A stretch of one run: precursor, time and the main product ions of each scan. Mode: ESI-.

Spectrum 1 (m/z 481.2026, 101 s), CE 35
MZ  Height
130.8259  13.8
130.9453  14.3
153.0662  18.4
191.0822  13.0
285.1919  16.9
342.9821  16.9
362.2460  14.4
415.1982  16.0
435.2007  20.0
435.2348  100.0
437.2463  14.7
453.2453  25.3
459.7422  13.7

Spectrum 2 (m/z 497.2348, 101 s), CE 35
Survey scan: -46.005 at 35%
MZ  Height
112.9849  9.0
155.0817  11.6
186.1237  9.2
281.1608  11.2
295.1765  8.6
323.2075  13.2
407.2050  8.8
451.1963  9.5
451.2298  76.1
451.2661  100.0
451.3270  21.5
453.2063  8.4
469.2745  9.9
497.2380  11.2

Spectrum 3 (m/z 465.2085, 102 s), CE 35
MZ  Height
112.9850  26.8
117.1356  25.1
221.1534  32.3
269.1610  66.4
333.1092  28.8
419.2026  100.0

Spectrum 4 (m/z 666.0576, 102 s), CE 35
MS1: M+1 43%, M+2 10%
MZ  Height
184.0394  1.5
221.0596  0.7
249.0544  0.6
358.9987  1.3
486.0306  0.5
515.0439  0.8
543.0394  0.7
620.0646  4.3
636.0594  1.7
652.0536  1.0
666.0576  100.0

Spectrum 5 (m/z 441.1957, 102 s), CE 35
MZ  Height
68.9951  25.3
72.0635  28.4
92.9878  26.4
112.9849  97.3
127.0508  30.1
143.1584  30.4
207.7745  27.1
243.1437  31.5
395.1975  100.0
395.2299  40.5

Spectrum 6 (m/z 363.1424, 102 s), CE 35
MZ  Height
61.9879  69.0
85.0147  9.6
118.9919  25.1
127.0506  10.1
154.1126  8.8
168.9885  100.0
281.1623  11.6
297.1555  23.9
299.1712  21.3
309.1556  10.3
317.1640  16.2
318.9785  98.5
327.1661  45.8
327.2015  17.7

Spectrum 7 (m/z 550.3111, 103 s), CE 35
MZ  Height
95.9901  14.6
175.0159  16.7
197.9043  18.5
210.1243  25.9
221.1539  72.5
228.1352  30.4
236.1043  79.9
249.1511  19.0
293.1744  79.8
309.1700  21.7
316.3488  18.2
391.4446  17.5
474.2341  100.0
504.2492  74.9

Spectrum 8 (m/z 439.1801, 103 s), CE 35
MZ  Height
74.8814  48.5
84.0946  41.7
110.9750  72.9
112.9850  96.2
122.8550  50.6
169.0513  53.9
364.8687  49.9
393.1846  100.0
393.2240  76.2
412.0259  55.5

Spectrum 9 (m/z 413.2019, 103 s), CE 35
MZ  Height
112.9851  6.8
118.9920  7.7
168.9887  100.0
196.9834  3.5
218.9854  24.2
223.0717  3.7
323.1705  4.7
367.1588  3.1
367.1981  17.8
367.2351  6.0
368.9759  86.5

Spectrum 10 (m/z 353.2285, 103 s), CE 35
MZ  Height
61.9879  7.4
67.9195  4.5
113.0351  5.2
153.0662  13.3
212.1395  4.9
226.1547  5.8
240.1336  7.4
281.0808  20.9
294.0520  16.1
307.1386  5.8
309.0755  100.0
309.1101  10.1
325.1852  9.6
353.2325  6.2

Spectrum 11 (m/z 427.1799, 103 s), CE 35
MZ  Height
70.9847  13.2
112.9851  21.0
139.0505  23.0
141.0663  13.4
225.1242  14.1
240.1345  19.1
309.9874  14.1
319.3119  13.5
331.3910  16.3
353.2178  24.3
381.1891  26.3
381.2134  100.0
405.4335  14.9

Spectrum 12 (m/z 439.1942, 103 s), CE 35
MZ  Height
112.9851  87.0
130.0640  64.9
188.1896  63.9
297.1941  77.2
304.9358  64.9
349.1433  70.0
393.1840  100.0
397.1829  68.7
428.7375  73.1

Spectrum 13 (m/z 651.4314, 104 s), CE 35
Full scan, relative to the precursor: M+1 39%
MZ  Height
130.0866  5.2
151.0868  2.9
225.1483  4.1
239.1642  2.5
242.1751  3.8
256.1904  2.7
265.1466  2.5
311.1957  2.3
312.2646  2.1
361.1496  2.8
412.2796  5.6
425.2751  5.0
605.3409  14.5
651.4315  100.0

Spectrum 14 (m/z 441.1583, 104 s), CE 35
MZ  Height
107.1205  32.7
112.9851  100.0
138.0373  35.1
138.1386  27.9
151.0394  44.3
169.0606  40.4
236.0161  42.4
237.0881  33.2
305.0732  35.9
395.2032  95.4
395.2293  54.6
414.2202  35.7

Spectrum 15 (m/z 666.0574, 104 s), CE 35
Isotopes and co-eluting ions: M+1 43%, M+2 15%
MZ  Height
87.1039  21.9
134.9981  20.8
136.0629  21.7
184.0389  30.7
185.0426  29.9
212.9927  23.1
249.0528  27.2
258.1123  21.4
265.1462  51.6
297.1511  56.3
622.0689  100.0
638.0663  46.4
648.4252  23.0
654.0632  45.4

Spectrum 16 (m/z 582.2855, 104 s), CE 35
MZ  Height
112.9850  36.0
127.0503  31.3
141.1016  33.1
174.9549  38.2
277.1250  30.1
297.1521  100.0
311.1677  95.3
312.1702  51.2
391.4675  39.4
392.9749  45.7
403.7075  35.7
451.5451  33.8
537.2680  40.1
537.3438  61.3

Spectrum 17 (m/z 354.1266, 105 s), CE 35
MZ  Height
68.9952  38.6
104.9245  35.9
112.9850  100.0
125.0077  29.6
310.0796  59.4

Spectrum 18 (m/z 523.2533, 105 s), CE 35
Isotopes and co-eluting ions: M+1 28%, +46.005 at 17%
MZ  Height
136.1802  5.7
172.1086  9.4
212.1030  6.3
265.1465  18.6
266.1498  11.8
311.1708  28.6
392.9752  65.4
417.2126  35.5
447.2323  8.0
477.2454  22.1
477.2816  10.6
495.2904  6.9
505.2768  6.3
523.2545  100.0

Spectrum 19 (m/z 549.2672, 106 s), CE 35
MZ  Height
96.9595  13.9
221.1539  17.3
236.1041  14.8
240.1337  12.0
265.1468  100.0
266.1498  11.7
279.1621  40.1
293.1742  12.4
297.1528  15.8
307.1566  11.8
309.1540  12.7
309.1730  36.7
474.2333  22.5
504.2542  18.7

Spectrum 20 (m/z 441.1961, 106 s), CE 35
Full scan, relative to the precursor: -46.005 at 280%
MZ  Height
71.0990  38.3
112.9852  100.0
172.1080  29.4
240.1356  51.9
297.1517  48.4
320.1292  39.9
385.7295  37.4
395.1998  62.4
395.2296  83.8
395.2655  55.3
397.2728  36.4
407.9187  32.9
425.5023  34.4

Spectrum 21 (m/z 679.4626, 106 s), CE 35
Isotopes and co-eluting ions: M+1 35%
MZ  Height
130.0865  5.4
151.0867  4.2
253.1798  8.9
265.1463  13.5
270.2061  6.7
279.1630  6.0
297.1516  10.4
311.1671  16.5
312.2640  4.1
425.2756  6.1
440.3118  14.1
464.9669  3.9
633.3412  7.6
679.4631  100.0

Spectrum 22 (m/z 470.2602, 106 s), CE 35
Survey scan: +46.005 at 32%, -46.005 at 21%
MZ  Height
74.8863  7.0
158.9748  7.4
186.1243  8.6
200.1394  12.3
242.1866  10.4
256.2026  7.1
341.2553  11.7
376.1958  6.5
382.2074  8.6
394.2086  21.4
396.2601  7.6
426.2350  37.2
426.2704  100.0
426.3067  52.1

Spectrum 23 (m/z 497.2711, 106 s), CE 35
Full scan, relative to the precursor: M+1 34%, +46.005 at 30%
MZ  Height
98.8705  9.3
101.0950  9.4
112.9849  20.7
113.0715  9.6
189.9554  10.0
265.1467  14.1
297.1514  23.6
311.1674  59.2
417.1324  14.1
451.2008  11.4
451.2319  38.2
451.2668  100.0
451.3270  17.4
454.3673  9.7

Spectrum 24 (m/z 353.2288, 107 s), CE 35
MZ  Height
76.1060  10.7
79.9567  12.1
96.9594  100.0
122.9751  11.4
153.0660  17.5
162.8294  9.5
169.0973  11.3
208.7764  10.7
241.2340  11.8
269.0725  11.1
307.1754  31.3
309.0751  31.3
309.1909  12.7
325.1862  27.4

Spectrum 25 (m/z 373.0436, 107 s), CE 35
MZ  Height
127.0506  7.4
129.1026  7.0
151.0869  8.3
168.1132  7.4
186.1235  9.8
295.1395  9.3
297.1553  38.9
297.1918  11.3
309.1558  11.0
309.1922  9.1
327.1662  51.7
327.2022  100.0
327.2389  26.0
357.0118  12.3

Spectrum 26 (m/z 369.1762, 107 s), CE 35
MZ  Height
88.9082  24.0
108.0029  22.6
127.0506  26.7
143.1177  22.9
157.0975  44.9
188.9817  23.3
240.8177  23.3
280.0367  24.6
311.1672  38.7
323.1711  98.8
323.2072  100.0
325.0930  22.9
341.2552  33.3
342.2322  23.9

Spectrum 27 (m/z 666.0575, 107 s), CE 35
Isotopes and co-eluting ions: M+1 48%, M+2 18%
MZ  Height
184.0393  2.2
221.0596  0.7
249.0536  0.8
265.1468  0.7
297.1514  0.9
311.1669  1.4
358.9987  1.9
486.0296  0.7
515.0439  1.3
543.0388  1.1
620.0650  3.9
636.0593  2.2
652.0542  1.7
666.0576  100.0

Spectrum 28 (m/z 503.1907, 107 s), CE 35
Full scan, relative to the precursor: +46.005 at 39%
MZ  Height
112.9850  16.7
139.0756  10.5
209.0809  8.2
277.0709  9.7
341.2534  9.4
397.2440  100.0
409.8363  7.2
415.1375  9.1
436.3648  8.7
457.2157  10.2
457.2764  7.7
471.1673  11.4
485.1800  9.0
503.1906  11.6

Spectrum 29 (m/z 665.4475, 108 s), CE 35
MZ  Height
265.1467  20.9
277.1825  8.1
279.1606  7.0
297.1515  24.2
309.1723  10.6
311.1671  46.2
325.1827  18.6
419.5083  6.6
425.2735  8.0
467.5051  5.4
491.4456  5.4
594.9106  5.3
619.3566  10.8
665.4476  100.0

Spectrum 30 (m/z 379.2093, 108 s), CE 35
MZ  Height
146.9603  4.4
174.9550  10.2
183.0110  6.7
184.0188  1.2
242.9429  1.4
311.1671  100.0
333.1562  1.3

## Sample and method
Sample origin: Homo sapiens
Mass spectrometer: Obitrap ID-X Tribrid
Run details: decomposition stage: Skeletonised; clinical group: deceased body donor; material: tibial bone; time: 834 days post-mortem; method: HILIC, negative ESI, metabolomics
Dataset: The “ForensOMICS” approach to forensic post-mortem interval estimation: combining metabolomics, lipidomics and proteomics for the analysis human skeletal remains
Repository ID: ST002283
